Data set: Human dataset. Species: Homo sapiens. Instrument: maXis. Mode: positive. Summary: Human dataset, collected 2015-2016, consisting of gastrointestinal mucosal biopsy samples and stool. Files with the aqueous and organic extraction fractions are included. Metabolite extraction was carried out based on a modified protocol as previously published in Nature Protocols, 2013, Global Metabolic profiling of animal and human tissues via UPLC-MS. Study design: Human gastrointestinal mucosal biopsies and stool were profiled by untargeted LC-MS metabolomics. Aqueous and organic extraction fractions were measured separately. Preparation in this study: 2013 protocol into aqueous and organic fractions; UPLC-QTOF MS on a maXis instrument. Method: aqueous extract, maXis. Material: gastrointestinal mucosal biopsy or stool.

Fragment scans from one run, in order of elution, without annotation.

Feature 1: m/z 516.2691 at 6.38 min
|Product m/z|abundance|
|---:|---:|
|144.0798|68|
|152.1073|226|
|168.1004|46|
|180.1031|166|
|188.0689|80|
|194.1179|44|
|221.1501|46|
|241.1284|43|
|244.1700|50|
|271.1105|68|
|273.1225|115|
|284.1407|48|
|285.1203|67|
|287.1364|73|
|301.1531|90|
|345.1427|999|
|346.1493|318|
|347.1562|84|
|359.1588|649|
|360.1637|209|
|424.2148|45|
|447.2887|77|
|469.2181|67|
|470.2267|51|
|484.2420|654|
|485.2466|198|
|486.2520|83|
|514.2922|48|

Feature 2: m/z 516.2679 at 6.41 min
|Product m/z|abundance|
|---:|---:|
|151.0398|42|
|152.1076|148|
|166.0840|44|
|168.1008|48|
|170.1187|43|
|180.1002|132|
|225.0731|45|
|227.1137|51|
|238.0864|40|
|271.1061|56|
|273.1223|157|
|287.1407|52|
|301.1545|92|
|302.1574|43|
|345.1432|999|
|346.1471|389|
|347.1569|114|
|359.1588|739|
|360.1618|240|
|361.1716|72|
|382.1982|40|
|399.2292|39|
|425.2165|53|
|469.2198|106|
|484.2402|666|
|485.2440|269|
|486.2464|77|
|514.3163|42|

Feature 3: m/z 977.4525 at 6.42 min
|Product m/z|abundance|
|---:|---:|
|177.0545|999|
|178.0576|159|
|180.1016|127|
|259.0963|155|
|410.1244|179|
|490.2302|155|
|516.2102|194|
|534.2216|299|
|535.2292|127|
|607.3475|146|
|615.3159|234|
|633.3282|133|
|679.2627|185|
|683.3401|127|
|684.2872|202|
|702.3013|123|
|783.3947|390|
|784.3969|247|
|785.4008|135|
|816.3460|461|
|817.3511|300|
|834.3543|138|
|941.4307|375|
|942.4336|241|
|959.4386|708|
|960.4452|465|
|961.4434|176|
|977.4503|478|

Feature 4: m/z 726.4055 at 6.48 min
|Product m/z|abundance|
|---:|---:|
|126.0910|31|
|180.1016|491|
|181.1051|60|
|297.1430|60|
|305.1846|49|
|309.1433|999|
|310.1476|176|
|422.2275|52|
|434.2269|134|

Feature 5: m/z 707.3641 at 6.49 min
|Product m/z|abundance|
|---:|---:|
|126.0944|123|
|164.0665|85|
|168.1020|99|
|180.1016|421|
|181.1059|139|
|290.1013|170|
|295.1331|87|
|299.1633|98|
|305.1816|108|
|379.1614|101|
|397.1769|197|
|415.1759|109|
|439.1866|252|
|457.1930|196|
|458.2009|127|
|463.1810|84|
|469.2561|84|
|470.2622|206|
|522.2570|142|
|564.2621|176|
|581.2919|90|
|582.2793|602|
|583.2802|139|
|585.3010|109|
|593.3448|85|
|705.3303|104|
|705.3951|123|
|707.3610|999|

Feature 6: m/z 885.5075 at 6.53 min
|Product m/z|abundance|
|---:|---:|
|180.1027|73|
|303.1664|59|
|343.1641|444|
|344.1652|145|
|368.1870|85|
|456.2444|41|
|466.2307|328|
|467.2358|107|
|468.2469|397|
|469.2509|125|
|470.2525|68|
|490.3526|63|
|591.3138|115|
|592.3170|56|
|593.3311|395|
|594.3336|127|
|595.3414|93|
|596.3483|37|
|633.3224|43|
|634.3360|59|
|758.4108|195|
|759.4155|147|
|760.4257|263|
|761.4302|162|
|881.4814|53|
|882.4879|71|
|883.4938|999|
|885.5071|827|

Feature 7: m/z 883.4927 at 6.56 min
|Product m/z|abundance|
|---:|---:|
|168.1012|31|
|180.1026|56|
|301.1541|32|
|303.1698|32|
|305.1861|37|
|343.1625|167|
|344.1689|37|
|430.3311|63|
|466.2318|289|
|467.2343|76|
|468.2464|215|
|469.2488|61|
|490.3505|223|
|491.3521|68|
|591.3157|123|
|592.3199|40|
|593.3315|236|
|594.3283|83|
|595.3405|72|
|633.3380|45|
|635.3427|30|
|757.4139|31|
|758.4122|126|
|759.4113|155|
|760.4230|117|
|761.4247|45|
|881.4762|153|
|883.4941|999|

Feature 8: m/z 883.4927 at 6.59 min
|Product m/z|abundance|
|---:|---:|
|177.0561|43|
|180.1017|234|
|181.1046|54|
|293.1885|63|
|301.1540|46|
|303.1673|52|
|305.1816|54|
|343.1645|179|
|344.1640|45|
|368.1901|42|
|430.3302|71|
|466.2314|292|
|467.2380|52|
|468.2447|101|
|490.3526|223|
|491.3535|69|
|591.3144|159|
|592.3201|54|
|593.3308|166|
|594.3347|41|
|595.3427|59|
|596.3430|80|
|758.4105|210|
|759.4118|135|
|760.4294|126|
|761.4401|43|
|881.4763|180|
|883.4932|999|

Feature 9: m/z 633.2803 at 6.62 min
|Product m/z|abundance|
|---:|---:|
|133.0674|316|
|168.1018|999|
|180.1016|799|
|202.0846|368|
|203.0326|590|
|275.1730|438|
|291.1721|227|
|293.1853|691|
|303.1716|223|
|313.1513|190|
|315.1677|521|
|323.0891|716|
|323.1242|210|
|327.1647|403|
|329.1452|207|
|338.1623|206|
|343.1629|586|
|344.1669|217|
|345.1425|515|
|470.2603|187|
|492.2379|207|
|508.2392|217|
|510.2232|237|
|594.3325|200|
|617.3265|221|
|630.3527|180|
|631.3612|232|
|633.2878|196|

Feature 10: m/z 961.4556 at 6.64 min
|Product m/z|abundance|
|---:|---:|
|145.0286|128|
|177.0550|999|
|178.0560|182|
|180.1008|209|
|411.1529|562|
|412.1532|129|
|492.2454|153|
|499.2216|135|
|510.2573|127|
|536.2366|356|
|537.2403|125|
|543.2098|229|
|560.2751|178|
|595.3441|151|
|624.3024|250|
|625.3038|161|
|642.3168|162|
|668.2929|216|
|669.2951|125|
|686.3037|300|
|758.3416|134|
|785.4093|284|
|786.4138|151|
|818.3615|883|
|819.3636|400|
|943.4476|262|
|944.4525|135|
|961.4561|805|

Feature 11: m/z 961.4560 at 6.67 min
|Product m/z|abundance|
|---:|---:|
|177.0545|999|
|178.0584|129|
|180.1026|174|
|411.1535|550|
|412.1552|155|
|492.2448|236|
|499.2149|125|
|510.2580|149|
|536.2377|354|
|537.2424|143|
|543.2134|254|
|560.2767|183|
|593.3297|122|
|595.3446|160|
|609.3611|154|
|617.3332|127|
|624.3002|288|
|625.3051|152|
|642.3156|141|
|668.2988|239|
|669.2982|151|
|686.3059|295|
|785.4108|294|
|786.4132|223|
|818.3644|659|
|819.3654|477|
|943.4457|288|
|961.4531|994|

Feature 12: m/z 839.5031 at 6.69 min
|Product m/z|abundance|
|---:|---:|
|126.0916|43|
|166.0876|31|
|177.0554|32|
|180.1027|109|
|181.1050|39|
|299.1695|38|
|305.1816|40|
|368.1849|31|
|420.2058|31|
|490.3542|46|
|545.2814|35|
|545.3271|39|
|546.2807|31|
|546.3497|36|
|547.3336|44|
|589.3383|101|
|590.3450|117|
|591.3431|54|
|595.3480|58|
|642.3991|67|
|643.4013|42|
|700.4037|33|
|714.4203|39|
|715.4303|218|
|716.4337|124|
|717.4338|32|
|837.4773|62|
|839.5042|999|
